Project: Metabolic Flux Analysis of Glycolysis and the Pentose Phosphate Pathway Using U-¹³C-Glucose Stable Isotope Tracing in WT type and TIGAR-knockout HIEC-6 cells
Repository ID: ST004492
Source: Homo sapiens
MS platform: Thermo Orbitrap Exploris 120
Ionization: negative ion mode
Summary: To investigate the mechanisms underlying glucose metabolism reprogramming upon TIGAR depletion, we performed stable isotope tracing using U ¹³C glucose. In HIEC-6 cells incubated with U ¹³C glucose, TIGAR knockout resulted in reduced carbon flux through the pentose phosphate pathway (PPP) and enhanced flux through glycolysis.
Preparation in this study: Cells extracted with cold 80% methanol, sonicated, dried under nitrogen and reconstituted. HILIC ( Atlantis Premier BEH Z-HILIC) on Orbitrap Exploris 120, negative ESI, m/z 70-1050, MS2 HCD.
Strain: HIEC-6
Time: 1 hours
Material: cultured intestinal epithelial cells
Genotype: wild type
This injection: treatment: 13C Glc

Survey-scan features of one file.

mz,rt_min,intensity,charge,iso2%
100.0404,4.38,2.0e5,-,-
387.0129,4.38,2.0e5,-,-
938.9477,4.38,1.8e5,-,-
672.9707,4.38,1.7e5,-,-
116.9725,4.38,7.4e5,-,-
191.9838,4.38,6.6e5,-,-
307.9976,4.38,2.5e5,-,-
751.9537,4.38,2.2e5,1,-
472.0036,4.38,1.7e5,-,-
190.9859,4.39,2.4e5,-,-
201.0255,4.39,1.2e6,-,-
247.0451,4.39,2.1e5,-,-
238.9688,4.40,2.4e5,-,-
216.0990,4.40,1.7e5,-,-
614.9861,4.40,1.9e5,-,-
119.0170,4.41,9.3e5,-,-
696.9891,4.41,2.0e5,-,-
118.0510,4.41,1.6e6,-,-
236.9712,4.42,1.4e6,-,-
778.9923,4.42,2.0e5,-,-
223.0278,4.42,6.0e5,-,-
194.9058,4.42,3.8e5,-,-
141.0135,4.43,3.5e5,-,-
335.1477,4.43,2.6e5,-,-
221.0307,4.43,8.1e5,-,-
290.0882,4.43,6.1e5,1,-
74.0247,4.43,4.8e5,-,-
119.0170,4.43,1.1e6,-,-
141.0206,4.43,3.6e5,-,-
249.0163,4.43,3.0e5,-,-
112.9856,4.43,1.9e5,-,-
168.9893,4.44,5.5e5,-,-
85.0295,4.44,1.7e5,-,-
208.1190,4.44,3.2e5,-,-
200.0565,4.44,2.3e5,-,-
156.0278,4.45,9.9e5,-,-
194.9058,4.46,1.3e6,-,-
83.0251,4.46,2.8e5,-,-
672.0073,4.46,2.7e5,1,-
754.0105,4.46,1.9e5,-,-
730.0495,4.46,1.8e5,-,-
156.0278,4.47,1.6e6,1,-
119.0170,4.47,1.1e6,1,-
106.9808,4.47,6.9e5,-,-
135.0299,4.47,6.0e5,-,-
320.0340,4.47,4.3e5,-,-
402.0370,4.47,4.2e5,1,-
484.0401,4.47,3.2e5,1,-
566.0432,4.47,3.2e5,1,-
648.0462,4.47,3.0e5,-,-
146.9659,4.47,1.9e5,-,-
171.0387,4.47,5.2e5,-,-
170.0435,4.47,4.1e5,-,-
215.0649,4.47,2.8e5,-,-
159.0023,4.47,2.6e5,-,-
185.0544,4.47,2.3e5,-,-
238.0308,4.47,2.3e5,-,-
499.0954,4.47,1.7e5,-,-
88.0404,4.47,1.7e6,1,-
256.0915,4.47,7.4e5,-,-
196.9943,4.47,5.3e5,-,-
335.0895,4.47,4.6e5,-,-
172.9579,4.47,4.2e5,-,-
203.0285,4.47,2.8e5,-,-
178.9837,4.47,2.4e5,-,-
188.9839,4.47,2.2e5,-,-
417.0922,4.47,2.1e5,-,-
250.9846,4.47,1.7e5,-,-
118.0510,4.48,1.6e6,-,-
154.9474,4.48,6.1e5,-,-
106.9808,4.48,9.2e5,-,-
332.0899,4.48,7.8e5,1,-
101.0720,4.48,6.8e5,-,-
487.1781,4.48,6.0e5,-,-
257.0755,4.48,5.1e5,-,-
331.0500,4.48,4.6e5,-,-
85.0043,4.48,3.8e5,-,-
303.0810,4.48,3.5e5,-,-
270.1347,4.48,1.7e5,-,-
314.1102,4.49,1.3e6,-,-
249.0469,4.49,6.0e5,-,-
309.0681,4.49,5.4e5,-,-
421.1375,4.49,4.6e5,-,-
205.0175,4.49,2.8e5,-,-
275.0319,4.49,2.2e5,-,-
84.0455,4.50,8.5e5,-,-
295.1023,4.50,4.1e5,-,-
753.1988,4.50,2.0e5,-,-
78.2787,4.50,1.9e5,-,-
314.1102,4.50,1.4e6,-,-
395.1160,4.50,1.3e6,1,-
203.0866,4.50,1.1e6,-,-
100.9336,4.50,9.1e5,-,-
168.9894,4.50,6.6e5,-,-
348.0485,4.50,5.0e5,-,-
237.0915,4.50,4.6e5,1,-
813.2215,4.50,4.5e5,1,-
899.2692,4.50,4.0e5,1,-
261.0027,4.50,3.4e5,-,-
589.1884,4.50,2.5e5,-,-
99.0564,4.50,2.5e5,-,-
585.1484,4.50,2.5e5,1,-
99.9496,4.50,2.4e5,-,-
349.0460,4.50,2.0e5,-,-
330.0243,4.50,2.0e5,-,-
671.1952,4.50,1.9e5,-,-
202.0788,4.51,1.6e6,1,-
243.9761,4.51,1.4e6,1,40
101.0720,4.51,1.3e6,-,-
563.1672,4.51,1.2e6,1,-
159.9392,4.51,6.2e5,-,-
817.2661,4.51,5.8e5,1,-
262.0005,4.51,4.5e5,-,-
347.0506,4.51,4.2e5,-,-
82.0298,4.51,3.4e5,-,-
335.0950,4.51,3.2e5,-,-
667.1515,4.51,3.1e5,-,-
493.1196,4.51,3.0e5,-,-
895.2242,4.51,2.4e5,1,-
981.2717,4.51,1.7e5,-,-
649.2151,4.51,1.1e6,1,-
477.1191,4.51,1.1e6,1,-
244.9740,4.51,9.0e5,1,-
160.9355,4.51,8.5e5,-,-
125.0357,4.51,7.6e5,-,-
731.2182,4.51,7.5e5,1,-
559.1222,4.51,7.0e5,-,-
727.1733,4.51,5.9e5,1,-
115.9207,4.51,5.5e5,-,-
182.9867,4.51,5.3e5,-,-
494.1175,4.51,3.8e5,1,-
98.0247,4.51,2.6e5,-,-
329.0871,4.51,2.5e5,-,-
417.0982,4.51,2.4e5,-,-
503.1455,4.51,2.2e5,-,-
985.3166,4.51,2.0e5,-,-
150.0172,4.51,1.9e5,-,-
146.0589,4.52,9.8e5,-,-
645.1701,4.52,8.2e5,1,-
201.0710,4.52,5.5e5,-,-
499.1012,4.52,3.5e5,1,-
581.1040,4.52,3.2e5,-,-
641.1253,4.52,5.5e5,-,-
114.9493,4.52,3.9e5,-,-
809.1761,4.52,2.6e5,-,-
357.0769,4.52,2.4e5,-,-
203.0205,4.53,7.5e5,-,-
723.1285,4.53,3.9e5,1,-
829.0926,4.53,2.4e5,-,-
322.1132,4.53,2.2e5,-,-
199.9863,4.53,2.1e5,-,-
413.0530,4.53,8.0e5,1,-
391.0711,4.53,6.8e5,-,-
145.0658,4.53,6.5e5,-,-
145.0674,4.53,2.7e5,-,-
98.9491,4.53,2.6e5,-,-
663.1071,4.53,2.3e5,-,-
805.1313,4.53,2.0e5,-,-
212.0288,4.53,2.0e5,-,-
577.0592,4.54,4.5e5,1,-
473.0741,4.54,4.3e5,-,-
637.0803,4.54,3.4e5,1,-
719.0834,4.54,2.6e5,-,-
495.0561,4.54,4.7e5,-,-
508.0097,4.54,1.8e5,-,-
191.9838,4.55,5.2e5,-,-
298.1296,4.55,2.5e5,-,-
387.0261,4.55,1.5e6,-,-
555.0772,4.55,4.1e5,-,-
221.0307,4.55,2.0e5,-,-
659.0622,4.55,1.8e5,1,-
551.0324,4.56,6.1e5,-,-
172.9579,4.56,4.0e5,-,-
743.0447,4.56,2.6e5,-,-
306.0264,4.56,2.2e5,-,-
825.0481,4.56,1.9e5,1,-
821.0024,4.56,1.7e5,-,-
469.0292,4.56,7.9e5,1,-
272.8832,4.56,7.6e5,-,-
317.9768,4.56,5.0e5,-,-
633.0354,4.56,4.8e5,1,-
273.8831,4.56,1.8e5,-,-
195.9058,4.57,9.7e5,1,-
314.9302,4.57,4.8e5,1,9
192.9113,4.57,3.3e5,-,-
176.8953,4.57,2.8e5,-,-
232.9247,4.57,2.2e5,-,-
410.9873,4.57,2.1e5,-,-
218.9423,4.57,2.0e5,-,-
715.0385,4.57,1.9e5,-,-
235.9793,4.57,1.7e5,-,-
223.0200,4.57,1.7e6,-,-
117.9287,4.57,1.4e6,-,-
236.9528,4.57,1.0e6,-,-
154.9474,4.57,8.3e5,-,-
481.9828,4.57,6.2e5,-,-
399.9797,4.57,4.4e5,1,-
146.9660,4.57,3.9e5,-,-
118.9269,4.57,3.5e5,-,-
480.9851,4.57,3.3e5,-,-
